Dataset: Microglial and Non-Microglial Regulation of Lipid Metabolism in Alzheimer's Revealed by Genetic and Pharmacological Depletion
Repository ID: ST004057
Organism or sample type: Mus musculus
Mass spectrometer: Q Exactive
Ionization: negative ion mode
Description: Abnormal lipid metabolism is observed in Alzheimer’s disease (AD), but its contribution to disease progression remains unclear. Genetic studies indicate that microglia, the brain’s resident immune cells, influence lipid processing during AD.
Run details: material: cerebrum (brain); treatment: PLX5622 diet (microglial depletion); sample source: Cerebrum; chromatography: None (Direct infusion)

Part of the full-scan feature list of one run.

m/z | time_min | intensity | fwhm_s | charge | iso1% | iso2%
572.307 | 2.85 | 7.1e5 | 3 | 1 | 32 | -
952.834 | 2.85 | 6.7e5 | 3 | 1 | 17 | -
886.842 | 2.85 | 4.9e5 | 3 | 1 | 18 | -
619.414 | 2.85 | 4.3e5 | 3 | 2 | 70 | -
591.401 | 2.85 | 3.9e5 | 3 | 1 | 35 | 6
673.480 | 2.85 | 2.4e5 | 3 | 1 | 42 | 6
628.369 | 2.85 | 2.3e5 | 3 | - | - | -
786.849 | 2.85 | 2.0e5 | 3 | 1 | 15 | -
920.844 | 2.85 | 1.9e5 | 3 | 1 | 16 | -
726.370 | 2.85 | 1.7e5 | 3 | 1 | 36 | -
602.318 | 2.85 | 1.6e5 | 3 | 1 | 35 | 7
852.840 | 2.85 | 1.6e5 | 3 | 1 | 15 | -
820.851 | 2.85 | 1.3e5 | 3 | 1 | 16 | -
592.947 | 2.86 | 1.4e5 | 3 | - | - | -
559.951 | 2.86 | 1.4e5 | 3 | - | - | -
835.530 | 2.90 | 3.1e6 | 2 | 1 | 28 | 5
788.542 | 2.90 | 1.3e6 | 2 | 1 | 46 | 11
572.307 | 2.90 | 6.9e5 | 2 | - | - | -
786.527 | 2.90 | 5.1e5 | 2 | - | - | -
888.621 | 2.90 | 4.7e5 | 2 | 1 | 50 | 18
810.527 | 2.90 | 4.3e5 | 2 | - | - | -
680.439 | 2.90 | 4.2e5 | 2 | - | - | -
686.474 | 2.90 | 3.9e5 | 2 | 1 | 42 | 7
838.557 | 2.90 | 3.5e5 | 2 | 1 | 56 | 13
760.511 | 2.90 | 2.1e5 | 2 | - | - | -
628.369 | 2.90 | 2.1e5 | 2 | 1 | 31 | 8
673.479 | 2.90 | 1.9e5 | 2 | - | - | -
747.515 | 2.90 | 1.7e5 | 2 | - | - | -
602.318 | 2.90 | 1.6e5 | 2 | - | - | -
701.510 | 2.90 | 1.5e5 | 2 | - | - | -
920.844 | 2.90 | 1.4e5 | 2 | - | - | -
565.437 | 2.90 | 1.4e5 | 2 | 1 | 47 | -
744.480 | 2.90 | 1.2e5 | 2 | 1 | 40 | 11
834.527 | 2.94 | 5.5e6 | 2 | - | - | -
678.433 | 2.94 | 5.1e6 | 2 | 1 | 38 | -
885.547 | 2.94 | 2.1e6 | 2 | 1 | 50 | 15
986.835 | 2.94 | 7.4e5 | 2 | 1 | 18 | -
778.512 | 2.94 | 6.7e5 | 2 | 1 | 47 | 9
952.834 | 2.94 | 6.3e5 | 2 | 1 | 18 | 3
693.469 | 2.94 | 5.1e5 | 2 | 1 | 43 | 10
886.842 | 2.94 | 4.7e5 | 2 | 1 | 12 | -
857.515 | 2.94 | 4.5e5 | 2 | 1 | 53 | 17
883.531 | 2.94 | 4.4e5 | 2 | 1 | 55 | -
619.414 | 2.94 | 3.3e5 | 2 | 2 | 74 | -
591.401 | 2.94 | 3.3e5 | 2 | - | - | -
787.530 | 2.94 | 2.6e5 | 2 | - | - | -
786.849 | 2.94 | 2.2e5 | 2 | - | - | -
811.530 | 2.94 | 1.9e5 | 2 | 1 | 42 | -
573.310 | 2.94 | 1.8e5 | 2 | - | - | -
852.840 | 2.94 | 1.8e5 | 2 | - | - | -
832.511 | 2.94 | 1.7e5 | 2 | - | - | -
708.435 | 2.94 | 1.6e5 | 2 | - | - | -
882.526 | 2.94 | 1.5e5 | 2 | - | - | -
748.473 | 2.94 | 1.5e5 | 2 | - | - | -
820.851 | 2.94 | 1.3e5 | 2 | - | - | -
790.549 | 2.94 | 1.2e5 | 2 | - | - | -
609.948 | 2.94 | 1.2e5 | 2 | - | - | -
834.526 | 3.08 | 7.2e6 | 5 | 1 | 54 | 16
678.433 | 3.08 | 6.2e6 | 5 | 1 | 39 | 9
885.546 | 3.08 | 2.6e6 | 4 | 1 | 52 | 16
788.542 | 3.08 | 1.6e6 | 5 | 1 | 46 | 10
986.835 | 3.08 | 8.2e5 | 5 | 1 | 17 | 1
778.512 | 3.08 | 7.6e5 | 4 | 1 | 45 | 8
572.307 | 3.08 | 7.1e5 | 5 | 1 | 32 | 6
952.833 | 3.08 | 6.7e5 | 5 | 1 | 16 | 2
883.531 | 3.08 | 6.0e5 | 3 | 1 | 51 | -
786.526 | 3.08 | 5.9e5 | 5 | 1 | 49 | -
857.515 | 3.08 | 5.8e5 | 5 | 1 | 49 | 14
888.620 | 3.08 | 5.6e5 | 3 | 1 | 55 | 23
810.526 | 3.08 | 5.1e5 | 3 | 1 | 51 | 10
886.842 | 3.08 | 4.8e5 | 6 | 1 | 15 | -
686.474 | 3.08 | 4.8e5 | 5 | 1 | 38 | 7
838.557 | 3.08 | 4.3e5 | 5 | 1 | 56 | 13
619.414 | 3.08 | 4.0e5 | 4 | 2 | 75 | -
591.401 | 3.08 | 3.6e5 | 4 | 1 | 32 | -
760.511 | 3.08 | 2.6e5 | 5 | 1 | 46 | 29
694.472 | 3.08 | 2.4e5 | 4 | 1 | 22 | -
628.369 | 3.08 | 2.3e5 | 5 | 1 | 32 | 9
708.435 | 3.08 | 2.1e5 | 5 | 1 | 36 | 30
673.479 | 3.08 | 2.1e5 | 6 | 1 | 43 | 10
786.849 | 3.08 | 2.0e5 | 6 | 1 | 13 | -
832.511 | 3.08 | 2.0e5 | 5 | - | - | -
882.526 | 3.08 | 2.0e5 | 6 | - | - | -
565.437 | 3.08 | 1.8e5 | 5 | 1 | 44 | 34
920.844 | 3.08 | 1.8e5 | 5 | 1 | 19 | -
701.510 | 3.08 | 1.7e5 | 5 | 1 | 43 | 13
748.474 | 3.08 | 1.7e5 | 3 | 1 | 31 | 8
852.840 | 3.08 | 1.7e5 | 5 | 1 | 13 | -
602.317 | 3.08 | 1.6e5 | 5 | 1 | 35 | 8
726.369 | 3.08 | 1.5e5 | 5 | 1 | 39 | -
766.536 | 3.08 | 1.5e5 | 3 | 1 | 55 | 15
744.480 | 3.08 | 1.4e5 | 5 | 1 | 41 | 12
848.541 | 3.08 | 1.4e5 | 3 | 1 | 45 | 13
820.851 | 3.08 | 1.3e5 | 5 | 1 | 16 | -
878.494 | 3.08 | 1.2e5 | 4 | 1 | 53 | 18
559.951 | 3.09 | 1.4e5 | 4 | - | - | -
693.468 | 3.11 | 6.8e5 | 6 | - | - | -
747.515 | 3.11 | 2.0e5 | 6 | - | - | -
790.549 | 3.11 | 1.2e5 | 6 | - | - | -
834.528 | 3.20 | 4.1e6 | 2 | 1 | 53 | 18
678.434 | 3.20 | 3.7e6 | 2 | 1 | 38 | 9
885.548 | 3.20 | 1.6e6 | 2 | 1 | 52 | 16
788.543 | 3.20 | 9.7e5 | 2 | 1 | 46 | 7
986.836 | 3.20 | 4.9e5 | 2 | 1 | 18 | -
778.513 | 3.20 | 4.7e5 | 2 | 1 | 46 | -
572.308 | 3.20 | 4.2e5 | 2 | 1 | 32 | -
952.835 | 3.20 | 4.0e5 | 2 | 1 | 15 | -
693.469 | 3.20 | 3.6e5 | 2 | 1 | 38 | -
786.528 | 3.20 | 3.5e5 | 2 | 1 | 48 | -
883.532 | 3.20 | 3.5e5 | 2 | - | - | -
857.516 | 3.20 | 3.4e5 | 2 | 1 | 48 | -
888.621 | 3.20 | 3.2e5 | 2 | 1 | 54 | -
810.528 | 3.20 | 3.0e5 | 2 | 1 | 49 | -
886.843 | 3.20 | 2.8e5 | 2 | - | - | -
838.558 | 3.20 | 2.6e5 | 2 | - | - | -
686.475 | 3.20 | 2.5e5 | 2 | 1 | 41 | -
619.415 | 3.20 | 2.3e5 | 2 | 2 | 75 | -
591.402 | 3.20 | 2.0e5 | 2 | 1 | 33 | -
760.512 | 3.20 | 1.6e5 | 2 | - | - | -
673.481 | 3.20 | 1.3e5 | 2 | 1 | 45 | -
708.436 | 3.20 | 1.2e5 | 2 | - | - | -
832.513 | 3.20 | 1.2e5 | 2 | - | - | -
628.370 | 3.20 | 1.2e5 | 2 | 1 | 39 | -
786.850 | 3.20 | 1.2e5 | 2 | - | - | -
834.527 | 3.24 | 5.4e6 | 3 | 1 | 53 | 18
885.547 | 3.24 | 2.0e6 | 3 | 1 | 52 | 16
788.542 | 3.24 | 1.2e6 | 3 | 1 | 48 | 9
888.621 | 3.24 | 4.4e5 | 3 | 1 | 54 | 23
857.516 | 3.24 | 4.3e5 | 3 | 1 | 51 | 14
628.370 | 3.24 | 1.6e5 | 3 | 1 | 36 | 9
832.513 | 3.24 | 1.6e5 | 2 | 1 | 54 | -
747.516 | 3.24 | 1.5e5 | 3 | 1 | 38 | 13
882.527 | 3.24 | 1.4e5 | 2 | - | - | -
852.841 | 3.24 | 1.2e5 | 2 | 1 | 14 | -
678.434 | 3.25 | 4.8e6 | 3 | 1 | 38 | 9
986.836 | 3.25 | 6.6e5 | 3 | 1 | 17 | 2
778.513 | 3.25 | 6.3e5 | 3 | 1 | 46 | 8
572.307 | 3.25 | 5.4e5 | 3 | 1 | 32 | 6
952.834 | 3.25 | 5.4e5 | 3 | 1 | 17 | 2
786.527 | 3.25 | 4.7e5 | 3 | 1 | 46 | -
693.469 | 3.25 | 4.7e5 | 3 | 1 | 40 | 8
883.532 | 3.25 | 4.4e5 | 3 | 1 | 52 | -
886.842 | 3.25 | 3.8e5 | 3 | 1 | 13 | -
810.527 | 3.25 | 3.8e5 | 3 | 1 | 51 | 14
686.474 | 3.25 | 3.4e5 | 2 | 1 | 42 | 9
619.415 | 3.25 | 3.4e5 | 3 | 2 | 73 | -
838.557 | 3.25 | 3.4e5 | 3 | 1 | 49 | 14
591.401 | 3.25 | 2.6e5 | 3 | 1 | 36 | 6
760.511 | 3.25 | 2.0e5 | 4 | 1 | 47 | 28
673.480 | 3.25 | 1.7e5 | 4 | 1 | 41 | 8
748.477 | 3.25 | 1.6e5 | 2 | 1 | 23 | -
920.845 | 3.25 | 1.6e5 | 3 | 1 | 15 | -
708.436 | 3.25 | 1.5e5 | 4 | 1 | 42 | 26
786.850 | 3.25 | 1.5e5 | 3 | 1 | 13 | -
565.438 | 3.25 | 1.5e5 | 2 | 1 | 40 | 34
701.511 | 3.25 | 1.3e5 | 4 | 1 | 41 | -
602.318 | 3.25 | 1.3e5 | 3 | 1 | 30 | -
834.527 | 3.31 | 2.3e6 | 2 | 1 | 53 | 17
678.433 | 3.31 | 2.1e6 | 2 | 1 | 39 | 9
885.547 | 3.31 | 8.6e5 | 2 | 1 | 50 | 16
788.542 | 3.31 | 5.1e5 | 2 | 1 | 50 | 7
986.836 | 3.31 | 3.3e5 | 2 | - | - | -
952.834 | 3.31 | 2.8e5 | 2 | 1 | 15 | -
572.307 | 3.31 | 2.7e5 | 2 | 1 | 31 | -
778.512 | 3.31 | 2.6e5 | 2 | 1 | 46 | -
693.469 | 3.31 | 2.2e5 | 2 | 1 | 40 | -
786.527 | 3.31 | 2.0e5 | 2 | 1 | 45 | -
886.842 | 3.31 | 2.0e5 | 2 | 1 | 15 | -
857.516 | 3.31 | 1.9e5 | 2 | 1 | 50 | -
883.532 | 3.31 | 1.9e5 | 2 | 1 | 46 | -
888.621 | 3.31 | 1.9e5 | 2 | 1 | 51 | 21
810.527 | 3.31 | 1.7e5 | 2 | 1 | 46 | 15
619.414 | 3.31 | 1.6e5 | 2 | 2 | 71 | -
838.557 | 3.31 | 1.5e5 | 2 | - | - | -
686.474 | 3.31 | 1.4e5 | 2 | 1 | 41 | -
591.401 | 3.31 | 1.2e5 | 2 | 1 | 33 | -
834.527 | 3.37 | 4.0e6 | 2 | 1 | 52 | 16
678.433 | 3.37 | 3.7e6 | 2 | 1 | 37 | 9
885.547 | 3.37 | 1.4e6 | 2 | 1 | 53 | 17
788.542 | 3.37 | 7.8e5 | 2 | 1 | 54 | 12
986.836 | 3.37 | 4.9e5 | 2 | 1 | 18 | -
572.307 | 3.37 | 4.7e5 | 2 | 1 | 29 | 5
778.512 | 3.37 | 4.7e5 | 2 | 1 | 41 | -
952.834 | 3.37 | 3.9e5 | 2 | 1 | 20 | -
786.527 | 3.37 | 3.5e5 | 2 | 1 | 45 | -
693.469 | 3.37 | 3.3e5 | 2 | 1 | 40 | 12
883.531 | 3.37 | 3.2e5 | 2 | 1 | 48 | -
857.516 | 3.37 | 3.1e5 | 2 | 1 | 56 | 16
810.527 | 3.37 | 3.0e5 | 2 | 1 | 47 | 16
888.621 | 3.37 | 2.8e5 | 2 | 1 | 63 | -
886.842 | 3.37 | 2.8e5 | 2 | 1 | 21 | -
619.414 | 3.37 | 2.5e5 | 2 | 2 | 74 | -
838.557 | 3.37 | 2.4e5 | 2 | 1 | 57 | 15
686.474 | 3.37 | 2.4e5 | 2 | 1 | 45 | 13
591.401 | 3.37 | 2.3e5 | 2 | 1 | 30 | -
760.511 | 3.37 | 1.4e5 | 2 | 1 | 50 | -
628.369 | 3.37 | 1.4e5 | 2 | 1 | 37 | 9
673.479 | 3.37 | 1.3e5 | 2 | 1 | 31 | 8
920.844 | 3.37 | 1.3e5 | 2 | 1 | 19 | -
602.317 | 3.37 | 1.2e5 | 2 | 1 | 39 | -
708.436 | 3.39 | 1.4e5 | 2 | 1 | 39 | -
834.527 | 3.47 | 5.0e6 | 3 | 1 | 53 | 18
678.434 | 3.47 | 4.6e6 | 3 | 1 | 37 | 9
885.547 | 3.47 | 1.9e6 | 3 | 1 | 53 | 16
788.542 | 3.47 | 1.2e6 | 3 | 1 | 46 | 9
986.836 | 3.47 | 6.3e5 | 3 | 1 | 18 | 2
778.513 | 3.47 | 5.9e5 | 3 | 1 | 47 | 7
952.834 | 3.47 | 5.1e5 | 3 | 1 | 15 | -
572.307 | 3.47 | 5.0e5 | 3 | 1 | 33 | 6
693.469 | 3.47 | 4.5e5 | 3 | 1 | 40 | 7
883.532 | 3.47 | 4.3e5 | 3 | 1 | 47 | -
786.527 | 3.47 | 4.3e5 | 3 | 1 | 49 | -
857.516 | 3.47 | 4.2e5 | 3 | 1 | 46 | 13
888.621 | 3.47 | 4.1e5 | 2 | 1 | 53 | 26
886.842 | 3.47 | 3.7e5 | 3 | 1 | 15 | -
810.528 | 3.47 | 3.7e5 | 3 | 1 | 48 | 14
619.415 | 3.47 | 3.2e5 | 3 | 2 | 71 | -
686.474 | 3.47 | 3.1e5 | 3 | 1 | 42 | 8
838.557 | 3.47 | 3.1e5 | 3 | 1 | 52 | 13
591.401 | 3.47 | 2.6e5 | 3 | 1 | 33 | 6
760.511 | 3.47 | 2.0e5 | 3 | 1 | 43 | 27
673.480 | 3.47 | 1.6e5 | 3 | 1 | 44 | 7
628.370 | 3.47 | 1.6e5 | 3 | 1 | 37 | 7
920.845 | 3.47 | 1.5e5 | 3 | 1 | 16 | -
786.850 | 3.47 | 1.5e5 | 3 | 1 | 12 | -
747.516 | 3.47 | 1.5e5 | 3 | 1 | 44 | 12
832.513 | 3.47 | 1.4e5 | 3 | 1 | 51 | -
565.438 | 3.47 | 1.4e5 | 3 | 1 | 38 | 31
708.436 | 3.47 | 1.4e5 | 3 | 1 | 43 | 28
882.527 | 3.47 | 1.3e5 | 3 | - | - | -
748.475 | 3.47 | 1.2e5 | 3 | 1 | 27 | 7
701.511 | 3.47 | 1.2e5 | 3 | 1 | 38 | -
602.318 | 3.47 | 1.2e5 | 3 | 1 | 30 | -
678.432 | 3.58 | 1.7e6 | 2 | 1 | 38 | 8
834.526 | 3.58 | 1.6e6 | 2 | 1 | 52 | 16
885.547 | 3.58 | 5.6e5 | 2 | 1 | 50 | 14
788.542 | 3.58 | 3.4e5 | 2 | 1 | 46 | 10
986.835 | 3.58 | 2.9e5 | 2 | 1 | 18 | 2
952.833 | 3.58 | 2.3e5 | 2 | 1 | 17 | 2
572.307 | 3.58 | 2.3e5 | 2 | 1 | 32 | 5
886.842 | 3.58 | 1.6e5 | 2 | 1 | 15 | -
778.512 | 3.58 | 1.5e5 | 2 | 1 | 39 | 7
786.526 | 3.58 | 1.5e5 | 2 | 1 | 46 | -
693.468 | 3.58 | 1.3e5 | 2 | 1 | 42 | 7
857.515 | 3.58 | 1.3e5 | 2 | 1 | 56 | 15
883.531 | 3.58 | 1.3e5 | 2 | 1 | 50 | -
834.528 | 3.66 | 3.7e6 | 2 | 1 | 53 | 17
678.434 | 3.66 | 3.2e6 | 2 | 1 | 38 | 9
885.548 | 3.66 | 1.3e6 | 2 | 1 | 52 | 16
788.543 | 3.66 | 8.3e5 | 2 | 1 | 46 | 8
572.308 | 3.66 | 4.6e5 | 2 | 1 | 33 | 6
986.837 | 3.66 | 4.3e5 | 2 | 1 | 17 | 1
778.513 | 3.66 | 4.2e5 | 3 | 1 | 44 | 8
952.835 | 3.66 | 3.7e5 | 2 | 1 | 16 | -
693.470 | 3.66 | 3.2e5 | 3 | 1 | 40 | 7
786.528 | 3.66 | 3.1e5 | 2 | 1 | 47 | -
857.517 | 3.66 | 3.1e5 | 2 | 1 | 47 | 12
883.533 | 3.66 | 3.0e5 | 2 | 1 | 48 | -
888.622 | 3.66 | 2.9e5 | 3 | 1 | 54 | 23
810.528 | 3.66 | 2.7e5 | 3 | 1 | 51 | 14
686.475 | 3.66 | 2.7e5 | 2 | 1 | 41 | 9
886.843 | 3.66 | 2.5e5 | 2 | 1 | 15 | -
838.558 | 3.66 | 2.4e5 | 3 | 1 | 47 | 11
619.415 | 3.66 | 2.2e5 | 3 | 2 | 73 | -
591.402 | 3.66 | 2.0e5 | 2 | 1 | 34 | 6
760.512 | 3.66 | 1.4e5 | 3 | 1 | 42 | 34
628.370 | 3.66 | 1.4e5 | 2 | 1 | 34 | 9
673.481 | 3.66 | 1.2e5 | 3 | 1 | 41 | 7
834.529 | 3.71 | 5.6e6 | 2 | 1 | 52 | 17
678.435 | 3.71 | 4.9e6 | 2 | 1 | 38 | 9
885.549 | 3.71 | 2.1e6 | 2 | 1 | 52 | 16
788.544 | 3.71 | 1.3e6 | 2 | 1 | 46 | 11
778.514 | 3.71 | 6.4e5 | 2 | 1 | 47 | 8
986.837 | 3.71 | 6.4e5 | 2 | 1 | 17 | -
572.308 | 3.71 | 5.3e5 | 2 | 1 | 32 | 6
952.835 | 3.71 | 5.1e5 | 2 | 1 | 17 | -
786.529 | 3.71 | 4.9e5 | 2 | 1 | 46 | -
693.470 | 3.71 | 4.8e5 | 2 | 1 | 40 | 6
883.533 | 3.71 | 4.8e5 | 2 | 1 | 48 | -
857.517 | 3.71 | 4.7e5 | 2 | 1 | 48 | 13
888.622 | 3.71 | 4.5e5 | 2 | 1 | 53 | 25
810.529 | 3.71 | 4.0e5 | 2 | 1 | 46 | 14
686.475 | 3.71 | 3.8e5 | 2 | 1 | 39 | 8
886.843 | 3.71 | 3.6e5 | 2 | 1 | 14 | -
838.558 | 3.71 | 3.6e5 | 2 | 1 | 49 | 11
619.415 | 3.71 | 3.5e5 | 2 | 2 | 73 | -
591.402 | 3.71 | 2.8e5 | 2 | 1 | 34 | 6
760.512 | 3.71 | 2.1e5 | 2 | 1 | 40 | 31
673.482 | 3.71 | 1.9e5 | 2 | 1 | 37 | -
832.514 | 3.71 | 1.7e5 | 2 | 1 | 46 | -
628.370 | 3.71 | 1.6e5 | 2 | 1 | 38 | -
747.517 | 3.71 | 1.6e5 | 2 | 1 | 44 | 12
708.437 | 3.71 | 1.6e5 | 2 | 1 | 42 | 25
565.439 | 3.71 | 1.6e5 | 2 | 1 | 35 | 28
882.528 | 3.71 | 1.6e5 | 2 | - | - | -
920.846 | 3.71 | 1.5e5 | 2 | 1 | 15 | -
786.851 | 3.71 | 1.5e5 | 2 | 1 | 12 | -
748.478 | 3.71 | 1.4e5 | 2 | 1 | 16 | -
701.512 | 3.71 | 1.4e5 | 2 | 1 | 40 | -
602.319 | 3.71 | 1.3e5 | 2 | 1 | 31 | -
852.842 | 3.71 | 1.3e5 | 2 | - | - | -
834.526 | 3.75 | 3.6e6 | 2 | 1 | 53 | 15
678.433 | 3.75 | 3.4e6 | 2 | 1 | 38 | 9
885.546 | 3.75 | 1.3e6 | 2 | 1 | 52 | 16
788.542 | 3.75 | 8.1e5 | 2 | 1 | 46 | 9
986.835 | 3.75 | 5.2e5 | 2 | 1 | 19 | 3
778.512 | 3.75 | 4.5e5 | 2 | 1 | 45 | 8
952.833 | 3.75 | 4.4e5 | 2 | 1 | 18 | 2
572.307 | 3.75 | 4.0e5 | 2 | 1 | 31 | -
693.468 | 3.75 | 3.4e5 | 2 | 1 | 39 | 10
786.526 | 3.75 | 3.0e5 | 2 | 1 | 53 | -
886.842 | 3.75 | 3.0e5 | 2 | 1 | 16 | -
883.531 | 3.75 | 2.9e5 | 2 | 1 | 49 | -
857.515 | 3.75 | 2.9e5 | 2 | 1 | 50 | -
888.621 | 3.75 | 2.7e5 | 3 | 1 | 54 | 22
810.526 | 3.75 | 2.5e5 | 2 | 1 | 57 | 13
838.557 | 3.75 | 2.3e5 | 2 | 1 | 50 | 10
619.414 | 3.75 | 2.3e5 | 2 | 2 | 75 | -
686.474 | 3.75 | 2.2e5 | 2 | 1 | 44 | 9
591.401 | 3.75 | 2.0e5 | 2 | 1 | 32 | -
760.511 | 3.75 | 1.3e5 | 2 | 1 | 42 | 28
673.479 | 3.75 | 1.3e5 | 2 | 1 | 39 | -
786.850 | 3.75 | 1.3e5 | 3 | 1 | 12 | -
920.845 | 3.75 | 1.2e5 | 3 | 1 | 17 | -
628.369 | 3.75 | 1.2e5 | 2 | 1 | 30 | 9
834.527 | 3.82 | 7.4e5 | 2 | 1 | 52 | 15
885.547 | 3.82 | 2.6e5 | 2 | - | - | -
834.529 | 3.91 | 5.6e6 | 3 | 1 | 53 | 18
678.435 | 3.91 | 4.9e6 | 3 | 1 | 39 | 9
885.549 | 3.91 | 2.2e6 | 3 | 1 | 51 | 16
788.544 | 3.91 | 1.3e6 | 3 | 1 | 46 | 10
986.837 | 3.91 | 6.6e5 | 3 | 1 | 17 | 2
778.514 | 3.91 | 6.5e5 | 3 | 1 | 45 | 8
572.308 | 3.91 | 5.3e5 | 3 | 1 | 31 | -
952.836 | 3.91 | 5.2e5 | 3 | 1 | 16 | 2
693.470 | 3.91 | 5.0e5 | 3 | 1 | 39 | 6
786.529 | 3.91 | 4.9e5 | 3 | 1 | 46 | -
883.533 | 3.91 | 4.7e5 | 3 | 1 | 49 | -
888.622 | 3.91 | 4.6e5 | 3 | 1 | 52 | 21
857.517 | 3.91 | 4.5e5 | 3 | 1 | 51 | 14
810.529 | 3.91 | 4.1e5 | 3 | 1 | 48 | 15
686.475 | 3.91 | 3.8e5 | 3 | 1 | 40 | 8
886.844 | 3.91 | 3.7e5 | 3 | 1 | 13 | -
619.416 | 3.91 | 3.7e5 | 3 | 2 | 72 | -
838.558 | 3.91 | 3.5e5 | 3 | 1 | 47 | 11
591.402 | 3.91 | 2.9e5 | 3 | 1 | 29 | 5
760.513 | 3.91 | 2.1e5 | 3 | 1 | 39 | 33
673.482 | 3.91 | 1.8e5 | 3 | 1 | 42 | -
832.515 | 3.91 | 1.6e5 | 3 | 1 | 50 | -
628.371 | 3.91 | 1.6e5 | 3 | 1 | 38 | -
747.517 | 3.91 | 1.6e5 | 3 | 1 | 42 | 12
565.439 | 3.91 | 1.5e5 | 3 | 1 | 38 | 31
920.846 | 3.91 | 1.5e5 | 3 | 1 | 14 | -
708.437 | 3.91 | 1.5e5 | 3 | 1 | 47 | 26
786.851 | 3.91 | 1.5e5 | 3 | 1 | 12 | -
882.528 | 3.91 | 1.4e5 | 3 | - | - | -
701.512 | 3.91 | 1.4e5 | 3 | 1 | 43 | -
748.478 | 3.91 | 1.3e5 | 4 | - | - | -
602.319 | 3.91 | 1.3e5 | 4 | - | - | -
852.842 | 3.91 | 1.2e5 | 3 | 1 | 14 | -
